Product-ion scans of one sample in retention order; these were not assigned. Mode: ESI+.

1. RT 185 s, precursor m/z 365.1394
82.0593 | 2
127.1141 | 1
139.0767 | 1
141.0863 | 2
155.1038 | 1
160.9852 | 2
167.0688 | 3
216.0749 | 3
217.0691 | 3
231.0269 | 2
239.0478 | 2
247.1270 | 2
263.1704 | 3
275.1097 | 2
286.1467 | 2
289.1529 | 2
300.1068 | 2
301.2335 | 3
307.1448 | 2
319.1462 | 2
323.1692 | 2
332.1505 | 16
333.1505 | 4
347.1850 | 2
349.1911 | 2
363.1784 | 6
363.2138 | 9
365.1360 | 100

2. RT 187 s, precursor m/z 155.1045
81.0666 | 3
83.0785 | 7
85.0246 | 4
87.0376 | 4
88.0218 | 5
93.0661 | 10
95.0813 | 55
99.0759 | 19
101.0544 | 7
109.0970 | 18
110.1047 | 7
113.0540 | 9
115.0388 | 4
119.0834 | 21
126.0588 | 3
126.0966 | 3
127.1107 | 7
128.1113 | 3
131.9758 | 5
137.0978 | 22
140.0556 | 4
141.0434 | 5
142.0545 | 5
142.9635 | 3
153.1267 | 3
155.1039 | 100

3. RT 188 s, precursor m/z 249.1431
105.0404 | 8
141.0274 | 8
147.0786 | 6
150.1220 | 8
151.0684 | 7
191.1058 | 9
193.0893 | 6
205.0830 | 9
207.0956 | 6
223.9990 | 6
245.0690 | 6
247.1186 | 5
249.1469 | 100

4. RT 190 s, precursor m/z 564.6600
89.0548 | 14
102.0620 | 5
133.0854 | 6
151.0708 | 6
181.0733 | 5
184.0753 | 7
188.0994 | 8
188.1196 | 7
239.0163 | 5
249.1102 | 24
249.1474 | 8
251.1170 | 5
274.1802 | 6
276.1429 | 6
325.1978 | 5
337.1050 | 100
338.1093 | 15
339.1094 | 6
344.0395 | 5
356.1343 | 6
384.1813 | 7
399.0797 | 6
419.0748 | 6
441.7334 | 5
446.1696 | 5
484.1741 | 6
503.1292 | 7
538.1630 | 6

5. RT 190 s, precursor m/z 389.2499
96.0405 | 4
123.1138 | 4
137.0931 | 4
150.0625 | 4
159.1092 | 3
165.0555 | 4
171.0848 | 4
179.0778 | 3
205.1654 | 4
209.0629 | 3
217.0223 | 4
232.1454 | 3
233.0785 | 5
283.0863 | 4
285.0764 | 4
287.1183 | 4
294.1679 | 4
305.0177 | 4
314.1209 | 3
319.1004 | 5
325.1733 | 5
337.1165 | 3
339.1409 | 4
352.1247 | 5
370.1567 | 3
373.1922 | 5
387.1379 | 6
389.2508 | 100

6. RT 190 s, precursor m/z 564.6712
90.0447 | 11
165.0875 | 10
183.0970 | 9
205.0914 | 9
249.1448 | 20
251.0865 | 9
253.0918 | 14
265.1094 | 9
273.1146 | 9
287.1725 | 9
307.0993 | 9
307.1953 | 14
323.9572 | 8
333.0973 | 12
335.0696 | 13
335.1058 | 8
337.1090 | 100
338.1100 | 9
347.1715 | 9
351.1692 | 12
414.1612 | 12
423.7156 | 11
441.1573 | 10
447.1588 | 10
484.1323 | 9
491.1201 | 10
529.2596 | 11
561.3069 | 22

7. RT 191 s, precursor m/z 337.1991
125.0966 | 3
193.0821 | 3
245.0682 | 4
253.0179 | 3
264.1064 | 3
265.1001 | 3
305.0829 | 3
335.1830 | 33
337.1978 | 100

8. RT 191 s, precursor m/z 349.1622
123.0778 | 3
125.0933 | 4
139.0730 | 4
149.0924 | 3
177.0690 | 4
189.0938 | 3
217.0884 | 3
223.0935 | 3
235.0873 | 3
236.2112 | 3
243.0883 | 5
251.1645 | 3
256.0948 | 4
257.0044 | 3
264.1581 | 4
278.2092 | 3
287.1454 | 5
297.1686 | 3
303.2036 | 3
307.1901 | 6
315.1978 | 3
317.9373 | 3
322.0869 | 3
327.0677 | 4
333.1993 | 5
347.1845 | 7
347.2216 | 4
349.1618 | 100

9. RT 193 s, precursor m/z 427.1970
107.0840 | 11
123.0823 | 9
145.0251 | 8
159.1033 | 9
167.1047 | 8
178.1271 | 14
203.0737 | 9
209.1062 | 8
249.0814 | 11
253.1449 | 9
265.1111 | 9
273.0710 | 9
284.0230 | 13
287.0136 | 10
292.2048 | 8
301.0974 | 9
301.1326 | 8
313.1472 | 10
347.1417 | 9
347.1649 | 9
350.2067 | 8
359.0273 | 9
383.1793 | 12
393.2547 | 12
411.1837 | 10
416.7259 | 16
425.2193 | 79
427.1956 | 100

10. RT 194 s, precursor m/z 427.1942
111.0792 | 6
127.0347 | 5
130.9969 | 8
153.0886 | 7
157.0836 | 6
166.0966 | 6
172.1091 | 6
203.0617 | 7
209.1088 | 5
225.1000 | 5
248.0776 | 6
266.1483 | 5
277.0971 | 6
283.1705 | 6
285.0247 | 12
289.0602 | 5
315.1867 | 5
325.2166 | 5
329.2155 | 6
350.1609 | 6
369.2352 | 6
370.2216 | 6
375.1933 | 8
404.1687 | 6
425.0883 | 7
425.2155 | 51
425.2534 | 18
427.1959 | 100

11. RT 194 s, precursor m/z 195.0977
113.9224 | 6
115.0744 | 7
133.0799 | 7
135.0633 | 7
138.0507 | 8
153.9541 | 6
161.0612 | 11
164.9781 | 6
169.0434 | 6
173.0476 | 8
176.0702 | 7
184.0804 | 6
185.0797 | 7
189.0547 | 11
195.0986 | 100

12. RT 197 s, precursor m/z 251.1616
97.0925 | 7
109.0638 | 6
133.1164 | 10
141.0880 | 5
149.0052 | 6
177.1279 | 10
182.0902 | 11
205.0445 | 9
209.1130 | 5
217.0681 | 11
221.0692 | 9
222.1515 | 6
227.0368 | 7
228.0889 | 11
233.0941 | 6
233.1151 | 5
251.1614 | 100

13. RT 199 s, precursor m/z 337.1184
121.0243 | 4
130.0663 | 4
147.0784 | 4
169.0700 | 4
177.1321 | 4
182.1147 | 4
192.0902 | 6
195.0677 | 5
198.0093 | 4
198.9666 | 4
203.0744 | 4
213.1187 | 5
225.1040 | 4
227.0800 | 5
229.1036 | 5
239.0267 | 4
247.0408 | 5
262.1228 | 4
286.0090 | 4
286.1284 | 4
291.1507 | 4
301.1395 | 4
320.2208 | 5
335.1833 | 100

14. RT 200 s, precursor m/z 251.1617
109.0619 | 8
149.0924 | 6
153.0458 | 6
174.0951 | 9
182.0002 | 7
185.0446 | 6
191.0983 | 8
194.0750 | 9
195.1039 | 10
196.1688 | 8
205.1003 | 6
206.8170 | 18
209.0266 | 7
218.0214 | 8
219.0461 | 5
226.9580 | 7
229.0878 | 5
240.0950 | 9
241.0195 | 7
244.1172 | 10
248.9704 | 6
249.0693 | 5
249.1195 | 6
251.1610 | 100

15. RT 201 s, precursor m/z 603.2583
115.0746 | 3
126.0979 | 4
144.0641 | 4
149.1224 | 4
162.0170 | 4
253.1923 | 4
261.1078 | 24
289.1478 | 6
308.0515 | 4
311.0473 | 4
337.1246 | 7
363.1451 | 4
363.1809 | 5
363.2172 | 4
364.1833 | 5
365.1375 | 100
366.1412 | 15
367.1454 | 4
368.1908 | 4
389.1158 | 4
391.1855 | 4
403.2040 | 3
447.1118 | 4
456.1299 | 4
463.1525 | 3
563.2647 | 4
576.1176 | 5
601.2582 | 4

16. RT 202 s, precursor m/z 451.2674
94.0095 | 4
157.0993 | 6
171.1254 | 6
205.9969 | 5
224.1158 | 4
249.0463 | 6
249.1450 | 5
251.0665 | 4
253.0637 | 4
282.1600 | 4
285.0200 | 6
286.1593 | 4
291.1600 | 4
295.1049 | 4
320.1106 | 7
335.1842 | 21
339.1211 | 6
349.1974 | 4
384.1924 | 5
391.1515 | 5
393.2247 | 18
420.1771 | 4
433.2482 | 6
448.2254 | 8
448.2984 | 11
449.2187 | 26
449.2523 | 53
451.2675 | 100

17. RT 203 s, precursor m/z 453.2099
107.0868 | 5
109.0248 | 6
144.1078 | 6
172.0886 | 6
181.1638 | 9
183.0865 | 6
210.0298 | 9
235.0935 | 6
247.1324 | 8
261.1159 | 9
267.9651 | 6
283.1392 | 5
311.0541 | 11
334.1544 | 5
335.0905 | 6
335.1819 | 21
336.1479 | 9
336.1868 | 12
337.1691 | 6
349.1898 | 9
369.0225 | 5
390.6652 | 5
435.2434 | 13
437.2326 | 11
450.2679 | 12
451.2316 | 29
451.2680 | 100
453.2091 | 75

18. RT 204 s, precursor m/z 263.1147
261.1101 | 100
263.1149 | 26

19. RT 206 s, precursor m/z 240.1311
105.0294 | 25
117.0874 | 11
163.0733 | 100
164.0771 | 8

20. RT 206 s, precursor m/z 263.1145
253.0187 | 3
261.1093 | 100
263.1136 | 30

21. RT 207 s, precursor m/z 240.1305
105.0294 | 23
117.0875 | 10
163.0731 | 100
164.0768 | 9

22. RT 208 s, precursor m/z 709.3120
79.0504 | 9
155.0797 | 10
187.1087 | 14
196.0611 | 9
263.0865 | 11
280.0493 | 9
319.1152 | 14
351.2084 | 8
365.1319 | 30
392.1722 | 9
393.1156 | 9
406.0105 | 11
420.2592 | 9
449.2027 | 9
471.1914 | 100
472.1880 | 33
475.2324 | 9
509.3109 | 8
515.6062 | 8
544.6079 | 7
548.9838 | 8
556.2755 | 9
624.7048 | 7
651.4037 | 7
670.6638 | 10
706.9031 | 8
707.3354 | 16
707.4330 | 9

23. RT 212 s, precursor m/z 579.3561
125.0944 | 7
175.1034 | 7
195.0989 | 6
217.1239 | 6
223.1330 | 8
233.0733 | 6
249.1479 | 7
261.1060 | 11
262.1093 | 19
267.1581 | 21
285.1010 | 10
293.1747 | 6
309.1613 | 7
337.1057 | 52
337.1973 | 7
338.1042 | 20
365.1415 | 10
383.1222 | 8
387.2784 | 6
405.2242 | 6
438.2521 | 13
461.2540 | 7
497.2572 | 6
559.3260 | 6
560.3049 | 7
576.3242 | 6
577.3400 | 88
579.3503 | 100

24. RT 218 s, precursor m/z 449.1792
101.0871 | 1
133.0631 | 4
171.0988 | 1
185.1286 | 1
191.1571 | 1
193.1118 | 2
204.1301 | 2
227.1277 | 2
233.0742 | 2
241.1418 | 2
245.1388 | 2
259.1578 | 2
311.1954 | 1
314.1872 | 1
320.1443 | 1
333.0926 | 4
334.1006 | 2
354.6812 | 1
377.1400 | 1
390.1675 | 1
411.2327 | 2
428.2321 | 1
429.2522 | 5
430.2496 | 1
433.2427 | 1
447.2367 | 8
447.2812 | 6
449.1769 | 100

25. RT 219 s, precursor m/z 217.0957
105.0292 | 84
110.9710 | 54
119.0817 | 65
159.0702 | 70
173.1384 | 57
180.0030 | 78
181.0367 | 76
181.0600 | 70
182.0845 | 68
183.0153 | 51
185.0061 | 49
193.0574 | 100
195.0013 | 62
195.0477 | 57
197.0123 | 76
201.1782 | 49
213.0173 | 43
213.0860 | 76

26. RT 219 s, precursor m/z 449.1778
89.0572 | 4
99.0754 | 3
189.0631 | 3
196.0864 | 3
233.0697 | 3
241.1410 | 6
246.0775 | 3
249.1530 | 4
255.1592 | 4
268.1298 | 4
291.1767 | 3
319.1202 | 3
331.1566 | 4
333.0935 | 6
333.1280 | 3
333.2043 | 4
334.0965 | 4
337.0212 | 4
349.1974 | 3
354.1354 | 4
354.1790 | 4
389.1884 | 3
415.2149 | 4
429.2480 | 6
447.1703 | 3
447.2312 | 19
447.2787 | 11
449.1789 | 100

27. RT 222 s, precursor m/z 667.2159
167.1086 | 2
187.1006 | 2
231.1250 | 2
335.1793 | 3
337.1049 | 47
337.2026 | 3
338.1113 | 11
351.1861 | 3
353.0999 | 100
354.1032 | 24
355.1010 | 4
366.1934 | 2
369.1914 | 4
665.2985 | 3
665.3528 | 5

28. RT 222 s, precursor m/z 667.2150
184.0812 | 3
265.0136 | 3
267.1600 | 3
337.1042 | 40
337.1629 | 4
337.1992 | 3
338.1089 | 7
349.1786 | 3
353.1004 | 100
353.1941 | 4
353.2346 | 3
354.1028 | 21
355.0987 | 3
365.1475 | 4
393.1119 | 3
430.7420 | 3
445.2701 | 3
452.2714 | 3
455.2012 | 3
474.2846 | 3
487.7023 | 3
497.2875 | 4
622.0204 | 3
632.3082 | 3
663.3431 | 3
665.3190 | 5
665.3719 | 7
665.4449 | 7

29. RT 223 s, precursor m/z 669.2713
199.1310 | 5
227.1453 | 6
264.1233 | 8
294.1812 | 5
337.1084 | 28
338.1059 | 5
347.1862 | 6
353.1016 | 19
353.1830 | 9
356.1737 | 5
371.1874 | 5
474.7334 | 5
479.1842 | 5
549.2289 | 18
581.3567 | 5
609.2565 | 21
610.2492 | 16
611.1385 | 5
649.2102 | 7
649.2457 | 5
651.3636 | 8
665.3228 | 6
665.4407 | 6
666.4239 | 5
667.2635 | 5
667.3278 | 20
667.3619 | 19
669.2709 | 100

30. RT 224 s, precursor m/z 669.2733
185.1299 | 3
227.1207 | 4
227.1436 | 5
275.1250 | 2
337.1047 | 52
337.4054 | 2
338.1049 | 5
349.2058 | 4
351.1820 | 2
353.1018 | 35
354.1026 | 8
355.1195 | 3
356.9789 | 2
429.1874 | 3
433.2398 | 2
549.2367 | 5
609.2493 | 7
609.5944 | 3
610.2531 | 6
611.2747 | 4
637.3226 | 3
666.3480 | 6
667.2413 | 3
667.2985 | 4
667.3334 | 6
667.3615 | 5
667.4402 | 3
669.2720 | 100

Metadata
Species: Homo sapiens
Mass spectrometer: maXis
Sample: clinical group: healthy; material: skin
Dataset: DrugMetabolism
